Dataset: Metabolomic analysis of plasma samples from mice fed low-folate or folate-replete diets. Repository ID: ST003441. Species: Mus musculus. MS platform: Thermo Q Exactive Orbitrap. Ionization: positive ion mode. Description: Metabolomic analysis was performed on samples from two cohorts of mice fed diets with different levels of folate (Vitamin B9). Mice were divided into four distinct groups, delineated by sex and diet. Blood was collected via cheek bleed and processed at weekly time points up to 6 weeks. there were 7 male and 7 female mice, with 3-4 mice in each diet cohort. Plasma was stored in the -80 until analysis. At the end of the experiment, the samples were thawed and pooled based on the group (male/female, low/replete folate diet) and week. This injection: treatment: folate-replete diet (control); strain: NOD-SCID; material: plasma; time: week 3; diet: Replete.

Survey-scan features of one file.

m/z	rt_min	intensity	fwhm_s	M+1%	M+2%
111.092	0.12	1.9e5	7	-	-
103.087	0.26	6.9e5	5	-	-
87.092	0.26	1.9e5	7	-	-
111.092	0.26	1.9e5	6	-	-
151.098	0.26	1.9e5	13	-	-
172.072	0.26	1.8e5	13	-	-
128.118	0.26	1.6e5	7	-	-
119.082	0.26	9.7e4	21	-	-
212.081	0.28	1.1e5	28	-	-
89.060	0.46	1.0e6	13	-	-
151.098	0.46	1.5e5	10	-	-
98.071	0.48	5.8e5	7	-	-
212.015	0.54	1.0e5	18	-	-
89.060	0.60	9.8e5	5	-	-
237.911	0.60	7.7e4	72	-	-
123.964	0.71	1.1e5	86	-	-
114.091	0.79	9.8e5	39	-	-
212.015	0.85	1.2e5	13	-	-
151.098	0.93	3.6e5	5	-	-
103.087	0.93	3.6e5	6	-	-
153.114	0.93	2.7e5	6	-	-
111.092	0.93	2.0e5	5	-	-
150.103	0.93	7.1e4	7	-	-
104.071	0.95	6.0e5	26	-	-
103.955	0.95	2.3e5	91	-	-
237.196	0.97	7.0e5	78	-	-
212.176	0.97	1.3e5	34	-	-
103.087	1.17	3.0e5	9	-	-
151.098	1.17	1.5e5	5	-	-
172.072	1.17	1.2e5	11	-	-
85.076	1.35	5.0e5	7	-	-
103.087	1.35	1.6e5	7	-	-
104.071	1.39	5.8e5	29	-	-
199.217	1.39	7.0e4	33	-	-
233.915	1.43	4.0e5	79	-	-
105.954	1.43	1.2e5	86	-	-
212.015	1.48	1.5e5	7	-	-
625.518	1.51	6.3e5	10	48	-
764.520	1.53	9.1e5	17	-	-
599.503	1.53	8.7e5	7	39	-
